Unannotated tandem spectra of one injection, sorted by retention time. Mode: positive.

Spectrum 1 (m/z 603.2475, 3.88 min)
strong [> 30 %]: 261.107,365.134 | medium [10–30 %]: 366.137 | weak [≤ 10 %]: 145.100,180.136,262.109,295.170,355.126,367.128,375.230,452.458,479.524,550.336,558.636

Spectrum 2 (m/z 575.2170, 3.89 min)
strong [> 30 %]: 261.110,337.103,338.106 | medium [10–30 %]: 365.135 | weak [≤ 10 %]: 124.993,178.068,234.084,244.046,262.117,267.158,279.025,335.187,358.135,541.954

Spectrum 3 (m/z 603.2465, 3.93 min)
strong [> 30 %]: 365.135 | medium [10–30 %]: 261.108,366.135 | weak [≤ 10 %]: 133.095,195.070,227.131,262.107

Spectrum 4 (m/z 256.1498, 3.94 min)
strong [> 30 %]: 105.032,163.075 | medium [10–30 %]: 164.078

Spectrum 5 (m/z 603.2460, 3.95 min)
strong [> 30 %]: 365.133 | medium [10–30 %]: 261.109,366.136 | weak [≤ 10 %]: 105.039,137.058,365.194,367.138,385.108

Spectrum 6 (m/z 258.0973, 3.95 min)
strong [> 30 %]: 105.033,163.074,239.126,258.100 | medium [10–30 %]: 164.077,240.129 | weak [≤ 10 %]: 106.036,117.091,160.990

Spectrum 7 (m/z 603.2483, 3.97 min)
strong [> 30 %]: 365.134 | medium [10–30 %]: 261.107,366.140 | weak [≤ 10 %]: 200.094,262.114,363.172,367.143,367.173,380.126

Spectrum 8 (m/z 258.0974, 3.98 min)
strong [> 30 %]: 163.074,239.127,258.100 | medium [10–30 %]: 105.033,164.078,240.129

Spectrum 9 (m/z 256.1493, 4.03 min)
strong [> 30 %]: 105.033,163.074 | medium [10–30 %]: 117.090,164.078 | weak [≤ 10 %]: 106.037,123.045,239.125

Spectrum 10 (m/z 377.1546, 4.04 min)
strong [> 30 %]: 258.100 | medium [10–30 %]: 179.000,197.013,259.101,295.082 | weak [≤ 10 %]: 105.031,141.113,160.987,197.080,278.077,313.090,314.090

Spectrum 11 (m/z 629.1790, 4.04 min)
strong [> 30 %]: 391.067,409.078,410.081 | medium [10–30 %]: 160.990,179.001,215.022,261.110,277.074,295.083,311.049,313.095,315.091,599.529,629.185

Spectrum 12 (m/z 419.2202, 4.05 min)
strong [> 30 %]: 213.112,227.125,245.137,401.215 | medium [10–30 %]: 189.114,231.118,383.203,387.232,402.218,417.185 | weak [≤ 10 %]: 228.129,300.157,300.781,384.202

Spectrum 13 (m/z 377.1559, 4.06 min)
strong [> 30 %]: 258.100 | medium [10–30 %]: 197.010,313.097 | weak [≤ 10 %]: 105.035,141.110,149.059,160.988,197.081,215.021,259.100,277.071,295.084

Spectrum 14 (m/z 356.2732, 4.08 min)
strong [> 30 %]: 356.277 | medium [10–30 %]: 163.076,291.053,302.186,354.237 | weak [≤ 10 %]: 105.031,141.093,188.146,193.125,199.142,207.141,249.104,260.105,335.743

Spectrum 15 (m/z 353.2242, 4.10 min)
strong [> 30 %]: 353.228 | medium [10–30 %]: 351.207 | weak [≤ 10 %]: 108.043,123.116,144.010,152.102,219.972,221.065,235.217,237.145,297.168,333.198,336.213,338.185

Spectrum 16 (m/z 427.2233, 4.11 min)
strong [> 30 %]: 94.069,127.019,139.037,147.998,203.067,214.150,215.026,281.218,301.060,387.199,409.219,424.212,425.202,425.245

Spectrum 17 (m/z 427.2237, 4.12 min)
strong [> 30 %]: 427.229 | medium [10–30 %]: 425.207,425.251 | weak [≤ 10 %]: 101.059,109.065,141.089,152.065,179.065,211.126,234.084,246.128,247.084,273.030,309.106

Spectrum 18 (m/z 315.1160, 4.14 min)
strong [> 30 %]: 149.058 | medium [10–30 %]: 105.031,150.062,155.104,177.091,277.095 | weak [≤ 10 %]: 123.122,131.050,133.100,137.088,171.100,172.115,246.066,278.212

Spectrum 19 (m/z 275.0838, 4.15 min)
strong [> 30 %]: 275.087 | medium [10–30 %]: 99.989,229.989,257.244 | weak [≤ 10 %]: 111.082,125.100,131.084,139.108,147.114,149.130,193.970,228.043,231.130,266.116

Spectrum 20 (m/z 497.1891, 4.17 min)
strong [> 30 %]: 261.109,497.196 | medium [10–30 %]: 262.111 | weak [≤ 10 %]: 225.949,259.091,260.094,301.212,365.117,425.293,459.220,461.323,463.212,495.122,495.256

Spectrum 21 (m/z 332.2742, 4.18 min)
strong [> 30 %]: 149.059 | medium [10–30 %]: 105.032,150.062,314.267 | weak [≤ 10 %]: 95.082,123.079,143.110,155.143,180.088,202.096,257.202,267.194,278.265,330.268

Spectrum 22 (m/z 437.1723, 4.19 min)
strong [> 30 %]: 377.156,437.177 | medium [10–30 %]: 378.159,401.215 | weak [≤ 10 %]: 142.082,175.122,185.112,235.129,236.132,284.102,332.186,357.055,365.162,435.262

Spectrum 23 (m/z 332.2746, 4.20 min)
strong [> 30 %]: 149.059 | medium [10–30 %]: 105.033,150.061 | weak [≤ 10 %]: 106.032,120.098,121.102,167.108,193.155,217.088,237.111,264.099,271.069,317.211,322.657

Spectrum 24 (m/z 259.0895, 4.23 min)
strong [> 30 %]: 259.092 | weak [≤ 10 %]: 93.071,98.066,118.089,135.118,163.150,169.103,187.149,191.061,197.082,203.103,209.166,227.167,241.145

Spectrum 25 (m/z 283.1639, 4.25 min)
strong [> 30 %]: 107.048 | medium [10–30 %]: 189.128,190.127,283.166 | weak [≤ 10 %]: 108.052,119.036,133.063,139.111,147.079,158.073,187.168,195.172,197.119,229.218

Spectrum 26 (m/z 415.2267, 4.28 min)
strong [> 30 %]: 227.125,397.221,415.232 | medium [10–30 %]: 125.095,171.101,189.113,228.128 | weak [≤ 10 %]: 100.044,219.130,248.047,261.106,264.106,381.231,413.234

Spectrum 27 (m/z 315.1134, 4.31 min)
strong [> 30 %]: 105.033,149.059 | medium [10–30 %]: 107.050,150.063,171.108,277.211 | weak [≤ 10 %]: 121.067,127.080,151.064,177.091,183.099,205.117,228.105,237.099

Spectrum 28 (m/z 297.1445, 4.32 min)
strong [> 30 %]: 107.048 | medium [10–30 %]: 108.051,133.064,239.237,257.246,275.257 | weak [≤ 10 %]: 95.084,109.097,191.103,235.124,258.245,271.039,277.213,295.148

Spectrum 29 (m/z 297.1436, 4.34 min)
strong [> 30 %]: 107.048 | medium [10–30 %]: 133.064,257.245 | weak [≤ 10 %]: 239.236,275.255

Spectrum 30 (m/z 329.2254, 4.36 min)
strong [> 30 %]: 149.059,293.208 | medium [10–30 %]: 105.031,139.111,195.134,247.199,275.200,286.283,311.219,312.218 | weak [≤ 10 %]: 132.056,157.120,167.105,272.055

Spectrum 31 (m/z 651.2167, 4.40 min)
strong [> 30 %]: 337.103 | medium [10–30 %]: 261.112,295.183,338.105,339.111 | weak [≤ 10 %]: 149.057,159.080,173.097,175.109,237.099,335.190,351.233,357.228,642.385

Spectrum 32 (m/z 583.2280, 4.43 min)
strong [> 30 %]: 267.157,583.233 | medium [10–30 %]: 173.095,373.163,580.361,581.206,581.291,581.356 | weak [≤ 10 %]: 129.069,261.120,281.139,404.183,447.233,547.280

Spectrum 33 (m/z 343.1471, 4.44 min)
strong [> 30 %]: 105.033,163.074 | medium [10–30 %]: 106.035,164.076 | weak [≤ 10 %]: 111.084,135.079,156.092,165.081,176.145,247.084,281.174,292.197,309.204,341.203

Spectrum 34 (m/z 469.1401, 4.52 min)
strong [> 30 %]: 469.145 | weak [≤ 10 %]: 109.025,131.082,167.110,175.078,229.143,261.108,278.026,278.064,347.257,354.224,435.127,445.104,453.274

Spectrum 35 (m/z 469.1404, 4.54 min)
strong [> 30 %]: 469.146 | medium [10–30 %]: 261.110 | weak [≤ 10 %]: 175.019,181.055,207.067,254.150,262.116,281.194,283.155,333.202,403.173,435.111,453.322,467.251

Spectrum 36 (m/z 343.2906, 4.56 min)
strong [> 30 %]: 163.074,240.231 | medium [10–30 %]: 105.032,164.075,241.237 | weak [≤ 10 %]: 105.072,106.033,125.099,161.133,209.120,213.080,242.236,291.194,331.212

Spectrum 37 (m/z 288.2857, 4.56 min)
strong [> 30 %]: 288.289 | medium [10–30 %]: 106.087 | weak [≤ 10 %]: 105.072,113.059,117.091,121.102,135.117,151.147,165.158,190.100,209.103,235.171,271.232,286.268

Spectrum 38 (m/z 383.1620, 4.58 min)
strong [> 30 %]: 115.075,121.098,130.039,173.123,189.164,250.159,273.145,301.236,307.134,323.139,324.146,327.280,330.829,381.257

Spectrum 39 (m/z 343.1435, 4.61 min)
strong [> 30 %]: 105.032,163.074 | medium [10–30 %]: 193.122,336.166 | weak [≤ 10 %]: 95.084,105.053,106.030,155.103,209.146,240.230,245.147,305.290,327.218,341.237

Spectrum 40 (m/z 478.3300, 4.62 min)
strong [> 30 %]: 316.282,478.335 | medium [10–30 %]: 317.286 | weak [≤ 10 %]: 102.055,107.089,172.114,181.120,222.095,298.287,299.279,385.096,403.216,427.283,443.281

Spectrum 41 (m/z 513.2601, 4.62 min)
strong [> 30 %]: 513.266 | weak [≤ 10 %]: 105.070,122.085,125.097,137.139,143.017,148.005,167.064,175.112,336.253,443.151,459.228,477.291,511.286

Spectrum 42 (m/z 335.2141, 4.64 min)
strong [> 30 %]: 335.219 | medium [10–30 %]: 150.059,235.125,319.209,331.208 | weak [≤ 10 %]: 137.058,139.109,149.058,153.035,153.123,167.061,181.114,218.101,315.211

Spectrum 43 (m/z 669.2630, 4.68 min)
strong [> 30 %]: 669.270 | medium [10–30 %]: 117.071,169.101,185.134 | weak [≤ 10 %]: 115.090,131.087,135.075,141.027,159.117,293.215,543.288,551.250,646.008,653.331

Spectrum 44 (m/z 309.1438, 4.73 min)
strong [> 30 %]: 309.147 | medium [10–30 %]: 131.046,133.063,137.058,161.058,162.065,215.104,235.072,249.124,255.105,267.102,277.120,291.192 | weak [≤ 10 %]: 103.054

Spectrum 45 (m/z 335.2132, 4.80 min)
strong [> 30 %]: 335.217 | medium [10–30 %]: 105.031,149.058,150.061,333.209 | weak [≤ 10 %]: 93.069,181.092,189.134,199.083,219.048,263.198,301.222,306.166,331.217

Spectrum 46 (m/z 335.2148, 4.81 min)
strong [> 30 %]: 335.219 | medium [10–30 %]: 149.057 | weak [≤ 10 %]: 105.035,137.132,150.063,183.131,188.069,218.207,231.076,294.013,302.220,313.204,319.227,333.202

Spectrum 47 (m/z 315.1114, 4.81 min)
strong [> 30 %]: 149.057 | medium [10–30 %]: 105.032,279.193 | weak [≤ 10 %]: 122.104,150.058,161.130,177.092,181.119,198.147,203.123,232.080,243.210,263.205,313.159

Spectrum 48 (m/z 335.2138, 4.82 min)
strong [> 30 %]: 335.218 | medium [10–30 %]: 150.064,333.202 | weak [≤ 10 %]: 105.030,121.067,131.032,152.056,204.056,219.068,234.160,279.155,294.118,296.168,315.063

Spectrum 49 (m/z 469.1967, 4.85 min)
strong [> 30 %]: 469.201 | medium [10–30 %]: 119.085,445.112 | weak [≤ 10 %]: 91.051,148.126,179.118,261.109,265.150,287.126,289.107,301.108,307.200,406.176,435.086

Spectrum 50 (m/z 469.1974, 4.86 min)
strong [> 30 %]: 469.202 | medium [10–30 %]: 119.086,261.106 | weak [≤ 10 %]: 108.091,133.063,147.039,163.148,175.101,313.139,355.194,409.180,432.684,435.239,449.301

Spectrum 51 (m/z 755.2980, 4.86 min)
strong [> 30 %]: 755.307 | medium [10–30 %]: 195.113 | weak [≤ 10 %]: 94.077,131.084,142.072,153.069,161.090,178.075,183.118,251.173,286.150,433.259,572.133,574.094

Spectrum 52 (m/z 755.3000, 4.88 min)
strong [> 30 %]: 755.308 | medium [10–30 %]: 147.078,195.116,337.106,365.134,566.100,695.288 | weak [≤ 10 %]: 117.072,128.056,155.090,182.100,235.140,250.162,711.962

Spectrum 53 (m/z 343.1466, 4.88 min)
strong [> 30 %]: 105.032,163.074 | medium [10–30 %]: 80.968,106.036,109.106,135.073,147.114,155.110,164.076,203.943,250.999,307.240,341.101,341.156

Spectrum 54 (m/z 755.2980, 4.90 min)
strong [> 30 %]: 755.307 | medium [10–30 %]: 337.097 | weak [≤ 10 %]: 149.095,156.096,181.104,253.160,395.204,423.170,455.202,469.269,615.284,751.371,752.363,753.379

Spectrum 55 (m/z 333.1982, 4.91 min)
strong [> 30 %]: 149.059 | medium [10–30 %]: 105.033,333.203 | weak [≤ 10 %]: 106.036,107.039,119.089,143.103,148.119,150.060,151.066,211.137,264.086,287.204,300.198

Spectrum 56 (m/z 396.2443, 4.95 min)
strong [> 30 %]: 298.272,396.249 | medium [10–30 %]: 280.261,299.274,394.230 | weak [≤ 10 %]: 127.115,135.077,161.128,242.251,246.128,262.255,319.330,337.187,363.182

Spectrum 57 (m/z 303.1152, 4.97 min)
strong [> 30 %]: 303.119 | medium [10–30 %]: 285.278 | weak [≤ 10 %]: 103.074,111.044,114.062,121.065,123.046,164.073,183.113,220.938,267.178,286.280,287.165,301.133

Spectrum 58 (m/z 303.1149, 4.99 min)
strong [> 30 %]: 303.117 | medium [10–30 %]: 105.034 | weak [≤ 10 %]: 117.067,117.084,125.095,155.104,164.058,201.150,231.049,243.137,245.113,285.279,286.288,301.142

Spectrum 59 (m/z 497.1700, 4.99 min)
strong [> 30 %]: 497.176 | medium [10–30 %]: 261.110 | weak [≤ 10 %]: 99.043,135.045,164.053,165.135,169.105,209.160,223.139,245.137,289.138,365.141,381.224,479.330

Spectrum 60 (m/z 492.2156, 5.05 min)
strong [> 30 %]: 117.091,149.058,193.085,341.101 | medium [10–30 %]: 105.033,150.063,211.097,265.107,342.102,471.343,475.192 | weak [≤ 10 %]: 149.023,307.190,490.319

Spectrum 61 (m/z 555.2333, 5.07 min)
strong [> 30 %]: 555.238 | weak [≤ 10 %]: 91.057,107.083,199.133,227.164,243.143,247.209,316.197,352.180,366.185,434.161,495.095,495.218,553.341

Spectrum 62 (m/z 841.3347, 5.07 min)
strong [> 30 %]: 841.344 | medium [10–30 %]: 155.083,207.112 | weak [≤ 10 %]: 95.082,114.073,115.054,119.083,277.135,279.169,353.166,421.196,425.485,481.213,837.390

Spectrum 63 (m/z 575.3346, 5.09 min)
strong [> 30 %]: 227.125,245.136,337.105,369.229,387.236,415.232,539.319,557.329 | medium [10–30 %]: 125.096,137.095,153.091,399.236,540.327,558.335

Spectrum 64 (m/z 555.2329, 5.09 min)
strong [> 30 %]: 555.241 | medium [10–30 %]: 117.068,131.083,145.099,173.129,227.126 | weak [≤ 10 %]: 95.082,158.116,165.132,255.139,293.211,404.191,495.216,553.284

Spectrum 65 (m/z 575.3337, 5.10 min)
strong [> 30 %]: 227.126,245.140,261.108,337.103,365.138,369.226,387.234,388.235,415.229,539.322,557.327,558.331 | medium [10–30 %]: 125.093,338.104

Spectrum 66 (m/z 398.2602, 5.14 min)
strong [> 30 %]: 300.288,398.265 | medium [10–30 %]: 282.277,301.289 | weak [≤ 10 %]: 105.070,119.085,193.124,253.252,338.101

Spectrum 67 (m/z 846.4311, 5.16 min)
strong [> 30 %]: 119.084,415.211,432.236,437.192 | medium [10–30 %]: 135.079,416.215,433.240 | weak [≤ 10 %]: 120.089,281.138,417.217,438.194

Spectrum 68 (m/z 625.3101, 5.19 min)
strong [> 30 %]: 625.318 | weak [≤ 10 %]: 125.091,211.079,279.121,329.110,337.108,341.028,397.226,417.244,433.756,457.207,513.309,622.032,623.373

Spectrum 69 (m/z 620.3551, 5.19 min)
strong [> 30 %]: 227.126,415.229,567.319,585.325,586.330 | medium [10–30 %]: 97.102,125.095,171.100,189.107,228.135,337.110,397.216,416.230,603.335

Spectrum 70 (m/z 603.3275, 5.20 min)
strong [> 30 %]: 227.126,365.133,397.220,415.229,567.319,585.324 | medium [10–30 %]: 228.127,337.206,366.138,398.224,416.237,418.229,429.247,586.326

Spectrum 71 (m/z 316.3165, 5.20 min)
strong [> 30 %]: 149.058,316.319 | medium [10–30 %]: 105.031 | weak [≤ 10 %]: 106.034,106.095,109.062,143.100,150.042,179.179,181.124,213.940,221.225,269.705,292.120

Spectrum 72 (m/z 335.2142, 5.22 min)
strong [> 30 %]: 335.217 | weak [≤ 10 %]: 87.044,106.066,149.059,150.061,183.040,279.051,280.245,285.115,310.068,313.202,314.051,333.160,333.199

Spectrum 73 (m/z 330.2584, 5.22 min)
strong [> 30 %]: 149.059,277.217 | medium [10–30 %]: 105.032,133.103,139.106,295.227 | weak [≤ 10 %]: 106.038,136.049,159.062,165.124,193.166,264.203,278.222,311.053

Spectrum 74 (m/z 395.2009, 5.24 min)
strong [> 30 %]: 177.090 | medium [10–30 %]: 105.032,178.094,201.110,273.168 | weak [≤ 10 %]: 123.044,377.196

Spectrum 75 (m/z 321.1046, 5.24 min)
strong [> 30 %]: 321.108 | weak [≤ 10 %]: 105.033,105.065,132.054,143.048,143.069,151.070,176.083,193.122,247.152,263.163,272.097,284.149,319.081

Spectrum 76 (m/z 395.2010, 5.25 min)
strong [> 30 %]: 177.090 | medium [10–30 %]: 105.032,178.094,201.112,273.169 | weak [≤ 10 %]: 101.058,106.034,129.052,179.096,274.173

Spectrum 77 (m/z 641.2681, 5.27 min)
strong [> 30 %]: 131.084,133.101,145.100,163.115,217.116,301.177,331.178,335.211,337.113,341.171,487.256,581.264,606.273,639.260

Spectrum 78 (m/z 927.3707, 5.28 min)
strong [> 30 %]: 923.016,924.016,927.379 | medium [10–30 %]: 129.069,925.008 | weak [≤ 10 %]: 131.089,306.191,435.957,454.953,507.229,566.964,678.977,730.755,791.008

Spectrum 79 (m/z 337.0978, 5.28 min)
strong [> 30 %]: 335.217 | weak [≤ 10 %]: 105.035,123.042,135.052,139.076,200.086,205.120,215.102,256.160,314.160,320.181

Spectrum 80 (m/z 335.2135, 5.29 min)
strong [> 30 %]: 149.058,335.218 | medium [10–30 %]: 105.031,142.072,150.061,273.187,276.219,333.164,333.198 | weak [≤ 10 %]: 106.028,130.046,171.099,270.133,300.164

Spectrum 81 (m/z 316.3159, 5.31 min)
strong [> 30 %]: 316.320 | medium [10–30 %]: 149.059 | weak [≤ 10 %]: 105.032,106.084,109.100,146.101,149.127,150.061,177.088,178.169,231.989,241.002,254.118,259.163

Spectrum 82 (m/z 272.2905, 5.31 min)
strong [> 30 %]: 272.293 | medium [10–30 %]: 257.257 | weak [≤ 10 %]: 110.103,117.994,121.100,123.117,131.109,147.117,195.214,211.204,230.217,235.088,237.191,247.218

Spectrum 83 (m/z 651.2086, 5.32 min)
strong [> 30 %]: 337.104 | medium [10–30 %]: 338.109,649.378 | weak [≤ 10 %]: 199.105,262.077,273.950,281.111,302.203,393.226,394.161,410.080,447.708,531.301,632.326

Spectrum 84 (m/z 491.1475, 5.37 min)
strong [> 30 %]: 334.096 | medium [10–30 %]: 149.059,475.105 | weak [≤ 10 %]: 105.033,335.097,371.079

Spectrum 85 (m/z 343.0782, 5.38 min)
strong [> 30 %]: 105.033,149.059,343.082 | medium [10–30 %]: 150.061,150.982,163.074,212.984,238.999,267.013,283.025 | weak [≤ 10 %]: 176.998,220.987,265.014,341.082

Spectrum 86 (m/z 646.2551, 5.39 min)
strong [> 30 %]: 149.059,337.104 | medium [10–30 %]: 105.033,315.121 | weak [≤ 10 %]: 150.061,316.125,332.149

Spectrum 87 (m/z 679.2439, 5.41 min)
strong [> 30 %]: 337.103,365.137,366.138 | medium [10–30 %]: 338.106 | weak [≤ 10 %]: 107.084,128.061,248.799,261.106,349.224,364.171,365.223,409.967,463.161,612.442

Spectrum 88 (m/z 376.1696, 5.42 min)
strong [> 30 %]: 149.059 | medium [10–30 %]: 105.032,337.101 | weak [≤ 10 %]: 106.036,151.061,183.142,186.108,208.000,227.143,233.114,267.156,279.224,355.250,374.287

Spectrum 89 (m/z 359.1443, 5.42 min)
strong [> 30 %]: 105.032,163.074 | medium [10–30 %]: 149.058 | weak [≤ 10 %]: 116.056,119.089,123.082,133.989,135.117,150.061,151.115,195.042,290.187,337.187,343.227

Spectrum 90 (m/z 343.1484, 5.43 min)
strong [> 30 %]: 105.032,163.073 | medium [10–30 %]: 149.057,164.077 | weak [≤ 10 %]: 133.065,141.128,163.039,244.068,253.120,279.178,300.302,305.155,307.180,326.012

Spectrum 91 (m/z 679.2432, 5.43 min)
strong [> 30 %]: 337.104,365.134 | medium [10–30 %]: 338.103,366.139 | weak [≤ 10 %]: 119.091,163.072,263.182,357.224,367.140,389.133,663.334,677.374

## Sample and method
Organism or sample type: Homo sapiens
Mass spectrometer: maXis
Study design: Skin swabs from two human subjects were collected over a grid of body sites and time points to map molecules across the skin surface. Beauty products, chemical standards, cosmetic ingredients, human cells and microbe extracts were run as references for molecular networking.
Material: skin swab
Study: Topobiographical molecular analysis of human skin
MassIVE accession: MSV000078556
